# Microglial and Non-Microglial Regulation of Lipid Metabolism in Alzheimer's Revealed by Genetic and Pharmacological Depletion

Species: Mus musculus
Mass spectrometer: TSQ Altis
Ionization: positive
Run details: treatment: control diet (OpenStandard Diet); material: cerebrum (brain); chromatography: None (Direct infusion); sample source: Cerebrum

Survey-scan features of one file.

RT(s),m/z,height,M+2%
342,950.1,2.6e5,-
343,747.3,4.9e5,-
343,864.6,3.8e5,-
343,924.6,3.3e5,-
343,997.1,2.7e5,-
343,889.6,2.6e5,-
344,801.6,6.4e5,-
344,625.3,4.8e5,-
344,851.4,3.2e5,-
344,855.0,3.2e5,-
344,968.5,2.9e5,-
344,625.9,2.8e5,-
344,687.4,2.8e5,-
344,973.6,2.6e5,-
344,965.6,2.6e5,-
345,755.6,9.0e5,-
345,830.6,7.2e5,-
345,843.1,3.7e5,-
345,854.1,3.5e5,-
345,958.8,3.1e5,-
345,934.1,2.9e5,-
345,986.0,2.9e5,-
345,948.0,2.9e5,-
345,654.5,2.8e5,-
345,951.8,2.8e5,-
345,869.2,2.7e5,-
345,995.4,2.6e5,-
345,841.7,1.1e6,-
345,713.5,9.4e5,-
345,705.5,3.2e5,-
345,910.2,2.8e5,-
346,712.6,6.4e5,-
346,874.6,4.2e5,-
346,875.6,4.2e5,-
346,856.3,3.4e5,-
346,880.7,3.4e5,-
346,885.0,3.3e5,-
346,825.4,3.2e5,-
346,997.6,3.2e5,-
346,888.4,3.0e5,-
346,936.3,2.9e5,-
346,970.7,2.8e5,-
346,933.7,2.7e5,-
346,941.3,2.6e5,-
347,744.5,6.9e5,-
347,743.6,6.5e5,-
347,912.1,5.7e5,-
347,911.0,4.9e5,-
347,898.7,4.1e5,-
347,981.7,2.9e5,-
347,922.4,2.7e5,-
348,799.6,1.5e6,-
348,891.0,4.1e5,-
348,845.5,3.4e5,-
348,870.9,3.3e5,-
348,716.7,3.3e5,-
348,718.8,3.0e5,-
348,852.6,3.0e5,-
348,642.2,2.8e5,-
348,926.0,2.8e5,-
348,675.7,2.7e5,-
348,720.4,2.7e5,-
349,752.8,6.9e5,-
349,895.7,3.9e5,-
349,895.1,3.4e5,-
349,971.7,3.2e5,-
349,605.9,3.2e5,-
349,931.1,3.1e5,-
349,943.2,2.7e5,-
349,966.2,2.7e5,-
349,615.2,2.6e5,-
349,675.3,6.8e5,-
349,708.5,4.2e5,-
349,826.8,3.9e5,-
349,924.1,3.7e5,-
349,923.2,3.5e5,-
349,863.4,2.8e5,-
349,707.2,2.7e5,-
349,991.0,2.7e5,-
349,602.4,2.7e5,-
349,974.2,2.7e5,-
349,652.3,2.6e5,-
350,700.5,1.3e6,-
350,938.6,4.9e5,-
350,699.4,4.7e5,-
350,861.5,3.6e5,-
350,687.8,2.8e5,-
350,697.9,2.8e5,-
350,909.3,2.6e5,-
350,866.3,2.6e5,-
350,902.9,2.6e5,-
350,668.1,2.5e5,-
351,747.7,5.5e5,-
351,674.6,5.1e5,-
351,862.9,4.4e5,-
351,853.2,3.2e5,-
351,916.2,3.2e5,-
351,953.0,3.1e5,-
351,970.5,2.8e5,-
351,714.9,2.6e5,-
352,640.4,7.1e5,-
352,892.3,4.8e5,-
352,974.6,3.4e5,-
352,641.7,3.0e5,-
352,925.1,2.6e5,-
353,778.4,1.1e6,-
353,730.2,3.6e5,-
353,844.2,3.1e5,-
353,659.0,2.7e5,-
353,648.5,2.7e5,-
353,660.9,2.7e5,-
353,963.9,2.6e5,-
353,991.5,2.6e5,-
353,984.9,2.6e5,-
354,740.6,6.4e6,-
354,739.6,1.7e6,-
354,870.7,4.5e5,-
354,691.7,3.6e5,-
354,884.6,3.5e5,-
354,939.9,3.4e5,-
354,916.7,3.3e5,-
354,967.2,3.2e5,-
354,601.3,3.1e5,-
354,879.3,3.1e5,-
354,891.4,3.0e5,-
354,919.2,2.8e5,-
354,687.1,2.7e5,-
354,956.3,2.7e5,-
354,982.2,2.6e5,-
355,732.5,5.5e5,-
355,647.5,4.9e5,-
355,725.6,4.3e5,-
355,646.7,4.3e5,-
355,926.9,4.2e5,-
355,925.5,3.4e5,-
355,872.4,3.4e5,-
355,684.0,2.9e5,-
355,852.8,2.8e5,-
355,672.5,2.7e5,-
355,946.2,2.6e5,-
355,980.4,2.6e5,-
356,847.6,4.4e5,-
356,832.1,4.0e5,-
356,721.8,3.6e5,-
356,967.7,3.4e5,-
356,866.1,3.4e5,-
356,870.0,3.2e5,-
356,893.5,3.0e5,-
356,972.1,2.9e5,-
356,858.2,2.9e5,-
356,938.8,2.7e5,-
356,887.7,2.7e5,-
357,749.5,7.7e5,-
357,748.6,7.0e5,-
357,910.6,2.9e5,-
357,911.5,2.9e5,-
357,949.3,2.9e5,-
357,905.1,2.6e5,-
358,818.7,1.6e6,-
358,631.6,4.2e5,-
358,726.2,3.1e5,-
358,765.6,2.3e6,-
358,645.3,8.4e5,-
358,913.8,6.2e5,-
358,777.8,5.5e5,-
358,907.5,4.0e5,-
358,908.0,3.3e5,-
358,892.6,3.2e5,-
358,873.1,3.2e5,-
358,935.9,2.9e5,-
358,944.6,2.6e5,-
358,909.7,2.6e5,-
359,828.7,1.2e6,-
359,684.5,4.8e5,-
359,675.0,3.9e5,-
359,942.7,3.2e5,-
359,946.7,3.0e5,-
359,712.3,3.0e5,-
359,918.6,2.9e5,-
359,917.3,2.7e5,-
360,752.0,5.4e5,-
360,704.5,5.2e5,-
360,881.6,3.2e5,-
360,901.3,3.1e5,-
360,882.8,3.1e5,-
360,717.1,3.0e5,-
360,861.3,3.0e5,-
360,985.5,2.8e5,-
360,928.0,2.7e5,-
360,921.7,2.7e5,-
361,857.6,5.7e5,-
361,685.0,3.6e5,-
361,940.5,3.4e5,-
361,871.0,3.4e5,-
361,957.8,2.8e5,-
361,909.0,2.7e5,-
361,876.1,2.7e5,-
361,885.0,2.6e5,-
362,868.6,4.1e5,-
362,690.5,3.8e5,-
